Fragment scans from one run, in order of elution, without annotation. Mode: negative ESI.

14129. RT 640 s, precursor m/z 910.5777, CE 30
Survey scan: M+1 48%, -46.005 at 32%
mz:
141.0167 156.7989 174.0208 328.9126 528.0435 562.2277
Abund:
100.0 5.9 5.6 6.4 5.5 5.7

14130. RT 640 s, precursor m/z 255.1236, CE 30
mz:
255.1222 255.1626 255.1972 255.2324 255.2592 255.2687
Abund:
1.1 0.8 11.5 100.0 1.4 1.2

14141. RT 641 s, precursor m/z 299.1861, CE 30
mz:
57.0348 59.0139 87.0090 96.9607 150.9971 171.9450 299.1889
Abund:
38.2 53.1 46.1 34.9 40.1 38.0 100.0

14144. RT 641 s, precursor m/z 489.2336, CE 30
mz:
59.0138 59.2936 66.5606 67.2371 74.6028 87.0088 122.4410 155.7966 274.6109
Abund:
100.0 50.0 50.6 50.8 60.1 77.1 52.4 50.5 56.7

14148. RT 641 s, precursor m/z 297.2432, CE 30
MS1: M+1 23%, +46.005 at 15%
mz:
130.8337 297.2434
Abund:
3.9 100.0

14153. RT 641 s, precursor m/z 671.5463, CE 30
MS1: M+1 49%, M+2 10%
mz:
95.6221 152.5825
Abund:
92.1 100.0

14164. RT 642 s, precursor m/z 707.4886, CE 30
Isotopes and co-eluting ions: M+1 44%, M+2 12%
mz:
79.2077 241.4360 639.2755
Abund:
94.9 87.0 100.0

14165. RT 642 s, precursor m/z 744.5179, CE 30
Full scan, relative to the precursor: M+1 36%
mz:
241.2175 255.2336 267.2327 268.2377 269.2487 281.2484 281.2850 282.2535 295.2646 744.5137
Abund:
17.8 22.0 59.3 10.7 16.1 100.0 7.6 20.6 8.9 51.2

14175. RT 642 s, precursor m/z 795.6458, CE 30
mz:
168.0431 277.2183 721.6100 722.6168
Abund:
27.4 4.4 21.7 100.0

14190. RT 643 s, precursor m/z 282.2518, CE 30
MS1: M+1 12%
mz:
74.2282 128.8773 169.5745 282.2521
Abund:
7.4 6.2 8.2 100.0

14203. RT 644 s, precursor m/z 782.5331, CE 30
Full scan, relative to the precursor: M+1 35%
mz:
233.2798 253.2182 267.2328 279.2329 279.9762 295.2650 336.9618 700.4985 722.6110 782.5327
Abund:
5.9 6.6 9.7 100.0 5.9 24.7 6.0 10.2 11.8 26.8

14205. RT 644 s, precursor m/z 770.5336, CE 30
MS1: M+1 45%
mz:
132.8613 168.0079 281.2486 290.3562 417.2444 428.0161 445.9114 586.6530 621.0685 770.5272
Abund:
2.9 3.4 100.0 3.7 3.5 3.1 3.3 3.2 3.6 21.7

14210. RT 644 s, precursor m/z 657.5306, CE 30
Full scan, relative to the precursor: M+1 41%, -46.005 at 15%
mz:
72.1102 81.8345 136.5555 293.1692 417.6167
Abund:
92.9 73.1 76.7 77.0 100.0

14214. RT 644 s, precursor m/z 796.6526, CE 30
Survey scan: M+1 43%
mz:
168.0429 722.6164 723.6213
Abund:
25.3 100.0 12.6

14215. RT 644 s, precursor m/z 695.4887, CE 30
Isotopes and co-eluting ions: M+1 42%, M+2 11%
mz:
186.2822 196.1183 271.3841
Abund:
92.8 100.0 86.0

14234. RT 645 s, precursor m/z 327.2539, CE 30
mz:
59.0139 87.0090 207.8031 327.2562
Abund:
59.0 23.8 24.6 100.0

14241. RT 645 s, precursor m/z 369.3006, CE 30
mz:
59.0138 107.3297 115.4447 119.8762 240.6459 294.5383 369.3045
Abund:
28.8 20.3 18.5 24.2 19.7 20.4 100.0

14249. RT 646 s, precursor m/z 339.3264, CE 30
mz:
57.0348 240.8543 272.8623
Abund:
100.0 86.4 78.5

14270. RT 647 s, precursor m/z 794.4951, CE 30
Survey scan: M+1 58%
mz:
231.0865 255.2341 277.2170 281.2492 282.2523 303.2342 304.2357 305.2417 502.3019 712.4898
Abund:
14.2 40.7 100.0 36.5 26.2 80.8 59.9 27.6 11.8 24.7

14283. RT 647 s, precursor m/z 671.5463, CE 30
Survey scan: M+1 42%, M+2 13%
mz:
76.1246 135.7991 144.7681 199.3410 607.2399
Abund:
85.6 98.7 96.7 95.8 100.0

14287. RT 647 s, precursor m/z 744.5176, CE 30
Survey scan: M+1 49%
mz:
241.2180 253.2179 254.2218 255.2321 267.2330 268.2378 269.2482 281.2489 282.2515 744.5189
Abund:
7.7 15.3 14.1 27.1 97.1 9.8 37.5 100.0 23.0 52.2

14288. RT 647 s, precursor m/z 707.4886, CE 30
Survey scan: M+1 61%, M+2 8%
mz:
117.7915 504.2855 507.6378
Abund:
100.0 84.9 97.8

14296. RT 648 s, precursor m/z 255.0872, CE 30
mz:
109.0653
Abund:
100.0

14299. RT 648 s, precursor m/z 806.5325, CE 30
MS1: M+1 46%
mz:
94.1005 105.9117 257.2291 295.2665 297.2794 301.2177 302.2190 456.4230 522.3246 806.5376
Abund:
7.3 7.0 20.2 11.1 23.7 100.0 10.3 7.2 13.8 23.6

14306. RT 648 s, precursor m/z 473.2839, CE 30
mz:
59.0139 82.0760 87.0090 473.2819
Abund:
43.7 7.2 10.9 100.0

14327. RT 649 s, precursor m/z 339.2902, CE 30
mz:
73.9931 83.9058 111.1479 132.1113
Abund:
93.8 99.9 97.8 100.0

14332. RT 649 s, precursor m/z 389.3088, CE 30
mz:
59.0138 87.0086 93.8514 98.4879 136.3292 223.2904
Abund:
100.0 8.5 7.0 7.8 7.0 8.0

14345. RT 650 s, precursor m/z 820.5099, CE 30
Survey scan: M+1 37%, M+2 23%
mz:
253.2164 254.2221 269.2470 277.2180 281.2487 282.2535 301.2187 305.2487 306.2532 738.5013
Abund:
15.7 20.0 12.6 100.0 43.4 14.2 34.9 33.0 23.6 17.4

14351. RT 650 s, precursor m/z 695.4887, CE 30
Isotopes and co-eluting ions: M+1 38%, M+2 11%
mz:
90.9520 283.1516 469.1945 554.9127 587.0364 612.6434 619.2621 638.5188 640.8492 643.0974
Abund:
90.3 88.9 95.0 92.2 92.4 94.4 93.4 100.0 96.7 89.1

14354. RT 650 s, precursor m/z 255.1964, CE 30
mz:
210.1662 255.1968
Abund:
4.9 100.0

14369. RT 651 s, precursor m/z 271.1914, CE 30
mz:
55.0749 58.0842 59.0136 87.0090 88.1145 97.0661 145.1644 164.9822 254.1827 271.1934
Abund:
47.8 40.1 52.3 52.0 36.3 49.7 41.1 40.1 43.6 100.0

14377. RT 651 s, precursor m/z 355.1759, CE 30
mz:
59.0138 84.0163 111.9661 128.9499 225.1455 239.2520 355.1731
Abund:
100.0 52.9 51.5 51.9 55.8 62.2 53.3

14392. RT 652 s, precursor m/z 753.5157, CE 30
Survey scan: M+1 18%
mz:
258.2309 269.2494 270.2516 271.2560 277.2172 301.2174 302.2206 303.2241 304.2270 753.5209
Abund:
41.8 75.9 74.4 34.8 41.9 70.0 100.0 72.9 21.9 24.5

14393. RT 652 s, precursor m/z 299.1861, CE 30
mz:
59.0138 62.9812 73.0293 266.2007 299.1884
Abund:
59.2 47.6 53.4 41.7 100.0

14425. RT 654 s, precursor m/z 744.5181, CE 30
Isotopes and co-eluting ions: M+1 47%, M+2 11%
mz:
253.2187 254.2208 255.2334 267.2332 268.2372 269.2484 281.2488 282.2541 283.2611 744.5096
Abund:
45.2 22.3 28.4 90.1 26.0 32.5 100.0 30.6 15.1 55.6

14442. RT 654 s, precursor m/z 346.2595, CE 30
mz:
51.4448 51.7705 59.0138 65.3103 78.6107 339.4952
Abund:
17.0 16.4 100.0 22.2 18.5 16.9

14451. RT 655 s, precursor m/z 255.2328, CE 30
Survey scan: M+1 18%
mz:
255.0863 255.1230 255.1605 255.1970 255.2324 255.2598 255.2864 255.3032
Abund:
0.5 0.8 1.4 12.3 100.0 1.7 0.8 0.7

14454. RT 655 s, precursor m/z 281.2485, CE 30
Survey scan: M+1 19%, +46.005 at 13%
mz:
228.7294 281.2486
Abund:
1.4 100.0

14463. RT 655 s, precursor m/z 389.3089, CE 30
mz:
52.2472 57.0343 59.0139 61.3431 87.0083 96.2365 118.6611 232.4757 294.6379
Abund:
6.2 6.5 100.0 7.0 8.5 7.5 6.1 7.4 6.7

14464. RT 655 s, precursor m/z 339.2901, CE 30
mz:
52.4706 63.1410 66.5464 68.0364 104.5909 148.5734 339.2873
Abund:
10.7 7.8 8.1 7.9 8.7 7.8 100.0

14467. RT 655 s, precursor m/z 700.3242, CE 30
mz:
140.0120 239.2028 251.2015 253.2168 255.2328 265.2172 267.2334 269.2476 279.2330 281.2487
Abund:
10.3 14.1 35.9 21.7 41.5 100.0 28.9 20.4 17.8 34.1

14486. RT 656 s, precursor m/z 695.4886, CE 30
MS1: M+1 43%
mz:
77.0449 88.5449 89.2221 261.6540 277.3351 374.6570
Abund:
73.3 78.5 85.9 100.0 83.3 98.8

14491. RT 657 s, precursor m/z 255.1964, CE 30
mz:
255.1244 255.1969 255.2324 255.2592
Abund:
1.1 11.2 100.0 1.6

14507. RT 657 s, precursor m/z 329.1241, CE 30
mz:
59.0140 87.0088 323.2543
Abund:
100.0 43.2 25.0

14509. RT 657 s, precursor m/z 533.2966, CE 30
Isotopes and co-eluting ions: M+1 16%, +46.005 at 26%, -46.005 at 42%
mz:
59.0140 59.9730 99.0456 121.0810 315.6904 370.8126
Abund:
100.0 83.0 87.5 73.4 88.2 89.4

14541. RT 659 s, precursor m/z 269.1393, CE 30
mz:
54.2638
Abund:
100.0

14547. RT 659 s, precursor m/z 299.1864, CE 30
mz:
59.0137 299.1881
Abund:
94.2 100.0

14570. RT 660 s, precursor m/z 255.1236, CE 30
mz:
59.0809 255.1244
Abund:
60.4 100.0

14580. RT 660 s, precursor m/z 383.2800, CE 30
mz:
97.8427 383.2790
Abund:
37.7 100.0

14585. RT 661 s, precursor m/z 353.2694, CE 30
mz:
82.4829 90.2238 121.2059 124.9815 197.9770 231.9061
Abund:
92.7 79.0 79.9 76.3 100.0 84.8

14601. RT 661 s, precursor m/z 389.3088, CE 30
mz:
59.0138 77.2498 81.6551 83.5401 128.2820
Abund:
100.0 7.6 7.3 7.2 7.3

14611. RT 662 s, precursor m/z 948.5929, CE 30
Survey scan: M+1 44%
mz:
108.2715 141.0171 198.5655 241.8831 303.1616
Abund:
24.8 100.0 27.4 23.5 21.8

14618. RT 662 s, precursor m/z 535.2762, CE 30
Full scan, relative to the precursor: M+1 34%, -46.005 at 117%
mz:
59.0139 73.0296 246.1557 520.6352
Abund:
100.0 76.5 75.3 78.5

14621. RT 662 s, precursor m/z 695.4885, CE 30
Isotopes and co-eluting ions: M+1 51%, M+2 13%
mz:
83.1510 90.3318 227.5385
Abund:
78.4 82.8 100.0

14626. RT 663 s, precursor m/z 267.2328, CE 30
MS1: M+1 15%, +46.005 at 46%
mz:
207.1406 267.2324
Abund:
5.6 100.0

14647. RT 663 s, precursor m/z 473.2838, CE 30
mz:
59.0138 110.0755 162.9764 165.8739 179.1104 473.2816
Abund:
38.9 10.2 7.6 7.8 9.5 100.0

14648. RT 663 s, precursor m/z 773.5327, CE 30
mz:
255.2339 267.2339 281.2488 425.2155 773.5335
Abund:
10.8 22.1 100.0 9.4 11.5

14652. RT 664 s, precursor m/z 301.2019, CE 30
mz:
59.0138 87.0089 141.1737 146.1136
Abund:
100.0 36.0 37.5 46.8

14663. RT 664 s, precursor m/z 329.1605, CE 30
mz:
59.0139 70.9568 204.1391 329.1627
Abund:
100.0 26.9 29.2 59.8

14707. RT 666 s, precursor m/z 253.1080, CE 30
mz:
113.0243 139.1098 209.1543
Abund:
15.1 13.4 100.0

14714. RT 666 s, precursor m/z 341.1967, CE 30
mz:
59.0139 81.8869 112.0743 123.9838 124.1187 196.9116 293.0643 322.6956
Abund:
90.8 70.3 82.4 83.2 87.1 93.6 100.0 77.2

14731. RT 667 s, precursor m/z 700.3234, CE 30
mz:
251.2006 253.2159 267.2322 268.2370 281.2483 282.2509 312.2877 436.2527 555.0546 600.6413
Abund:
9.7 32.7 78.2 15.7 100.0 27.7 6.6 6.7 5.4 6.0

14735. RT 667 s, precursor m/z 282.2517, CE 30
mz:
80.4775 134.4514 154.0369 250.9632 259.4663 282.2523
Abund:
6.9 6.8 7.0 7.8 8.1 100.0

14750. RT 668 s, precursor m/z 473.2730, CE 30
mz:
59.0138 171.0329 191.1141 203.1378
Abund:
100.0 22.5 20.6 19.9

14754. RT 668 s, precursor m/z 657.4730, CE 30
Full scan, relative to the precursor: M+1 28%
mz:
76.1807 162.4307 219.2624 431.0836 556.4542
Abund:
98.0 84.1 83.9 100.0 99.2

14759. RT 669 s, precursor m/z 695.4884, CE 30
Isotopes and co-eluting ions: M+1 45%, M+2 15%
mz:
246.4533 252.0559
Abund:
100.0 93.9

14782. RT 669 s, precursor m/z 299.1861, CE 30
mz:
50.9009 59.0137 87.0089 181.9535 281.2132 299.1884
Abund:
45.6 87.5 57.5 39.2 54.1 100.0

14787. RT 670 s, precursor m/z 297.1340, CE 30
mz:
78.0805
Abund:
100.0

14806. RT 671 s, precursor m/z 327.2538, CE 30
mz:
54.0516 59.0140 166.9850 279.0465 327.2568
Abund:
22.8 49.2 21.4 22.7 100.0

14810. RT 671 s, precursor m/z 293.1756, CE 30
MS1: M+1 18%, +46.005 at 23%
mz:
67.2636 82.6663 137.4866 137.5626 193.1603 235.3469 274.7600 293.1780
Abund:
25.6 22.5 25.3 24.2 100.0 21.9 25.9 54.7

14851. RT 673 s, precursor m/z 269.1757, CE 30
mz:
59.0136 269.1753
Abund:
39.6 100.0

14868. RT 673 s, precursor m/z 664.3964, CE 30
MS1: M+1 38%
mz:
212.0481 227.2013 228.2045 255.2341 256.2356 309.2774 359.1854 563.3299
Abund:
7.6 10.7 11.2 14.7 9.9 7.9 100.0 8.8

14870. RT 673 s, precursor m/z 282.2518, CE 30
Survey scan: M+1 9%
mz:
86.0610 158.0289 193.1885 282.2525
Abund:
7.8 7.1 7.6 100.0

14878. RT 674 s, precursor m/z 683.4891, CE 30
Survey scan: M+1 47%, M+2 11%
mz:
101.8884 136.2943 154.4120 471.6461
Abund:
74.7 80.8 100.0 92.0

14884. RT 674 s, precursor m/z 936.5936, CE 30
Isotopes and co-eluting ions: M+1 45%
mz:
141.0167 314.7717 473.9700 804.5308
Abund:
100.0 8.4 8.1 10.7

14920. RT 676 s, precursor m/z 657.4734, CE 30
mz:
182.0127 182.0333 300.8560 383.3220
Abund:
89.7 89.9 84.2 100.0

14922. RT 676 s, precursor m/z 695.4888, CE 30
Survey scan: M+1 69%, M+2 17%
mz:
76.0916 216.0851 474.9187
Abund:
87.8 84.1 100.0

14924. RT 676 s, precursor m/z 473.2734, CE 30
mz:
59.0139 126.8810 129.0555 441.0526
Abund:
100.0 20.8 23.0 20.6

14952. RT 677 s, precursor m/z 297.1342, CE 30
mz:
59.0140
Abund:
100.0

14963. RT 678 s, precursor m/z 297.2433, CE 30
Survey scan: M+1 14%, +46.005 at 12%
mz:
267.3076 297.2432
Abund:
4.6 100.0

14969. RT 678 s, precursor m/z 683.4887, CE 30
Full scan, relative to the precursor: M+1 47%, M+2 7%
mz:
91.4081 107.5370 186.5229
Abund:
91.7 100.0 90.7

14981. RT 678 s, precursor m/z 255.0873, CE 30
mz:
62.0141
Abund:
100.0

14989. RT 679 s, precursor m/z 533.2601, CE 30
mz:
217.0451 240.8685 383.4258 471.2319 521.8492
Abund:
94.4 97.7 94.7 100.0 94.4

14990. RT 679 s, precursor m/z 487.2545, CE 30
mz:
58.5096 59.0139 64.8792 102.4837 102.7692 123.7575 132.2550 190.8528
Abund:
43.2 100.0 37.4 42.2 40.7 35.1 36.6 45.2

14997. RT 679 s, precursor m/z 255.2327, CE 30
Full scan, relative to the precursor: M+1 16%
mz:
57.0760 255.2325
Abund:
0.7 100.0

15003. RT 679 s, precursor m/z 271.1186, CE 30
mz:
59.0139 271.1190
Abund:
43.7 100.0

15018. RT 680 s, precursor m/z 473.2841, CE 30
mz:
59.0139 87.0089 195.0399 473.2837
Abund:
40.1 14.6 9.4 100.0

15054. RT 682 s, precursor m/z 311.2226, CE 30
mz:
223.2079 311.2219
Abund:
100.0 97.9

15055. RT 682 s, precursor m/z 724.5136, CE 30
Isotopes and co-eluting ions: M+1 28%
mz:
94.9900 196.5158 273.2179
Abund:
87.3 94.8 100.0

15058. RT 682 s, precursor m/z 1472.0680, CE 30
mz:
209.8599 241.2173 267.2332 268.2378 279.2343 281.2500 438.2607 688.4929 689.4911 1261.4460
Abund:
4.9 40.9 100.0 7.3 12.2 12.1 6.9 41.3 5.3 4.0

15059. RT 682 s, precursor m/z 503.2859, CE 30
mz:
57.0055 59.0138 113.0614 398.6926
Abund:
51.3 100.0 48.2 38.6

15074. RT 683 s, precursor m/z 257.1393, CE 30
mz:
87.0086 153.0922 257.1413
Abund:
55.4 72.6 100.0

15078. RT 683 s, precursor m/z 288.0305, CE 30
mz:
59.0138 174.0109 203.9733 227.9740 228.9796
Abund:
100.0 3.2 11.0 11.4 3.4

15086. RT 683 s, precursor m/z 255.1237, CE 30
mz:
128.0589 255.1227
Abund:
100.0 96.8

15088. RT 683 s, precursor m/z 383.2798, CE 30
mz:
375.1880 383.2788
Abund:
47.1 100.0

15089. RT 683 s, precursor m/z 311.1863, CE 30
mz:
223.2078
Abund:
100.0

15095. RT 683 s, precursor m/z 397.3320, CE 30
mz:
54.0671 55.2139 72.2683 87.2184 223.9146 397.3350
Abund:
74.4 87.3 76.1 91.9 79.2 100.0

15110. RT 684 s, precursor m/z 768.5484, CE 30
mz:
168.0432 224.0688 279.2328 280.2366 281.2484 282.2528 506.3251 768.5558
Abund:
3.6 2.5 100.0 5.6 43.8 2.2 3.5 6.7

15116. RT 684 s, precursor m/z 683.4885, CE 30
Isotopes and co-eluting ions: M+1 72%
mz:
204.5984 278.7277 346.2508
Abund:
82.8 87.5 100.0

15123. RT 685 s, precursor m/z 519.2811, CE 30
mz:
59.0138 68.0663 80.0631 97.0659 156.8785
Abund:
100.0 49.8 47.7 54.7 43.3

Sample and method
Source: Caenorhabditis elegans
Acquired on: Thermo Orbitrap ID-X Tribrid
Study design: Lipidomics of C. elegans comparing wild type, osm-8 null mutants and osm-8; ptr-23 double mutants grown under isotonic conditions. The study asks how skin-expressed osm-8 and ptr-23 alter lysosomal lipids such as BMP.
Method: negative mode lipidomics, C18
Medium: NGM plates with OP50, 51 mM NaCl
Genotype: wild type
Material: whole worms (day 1 adults)
Time: day 1 adult
Dataset: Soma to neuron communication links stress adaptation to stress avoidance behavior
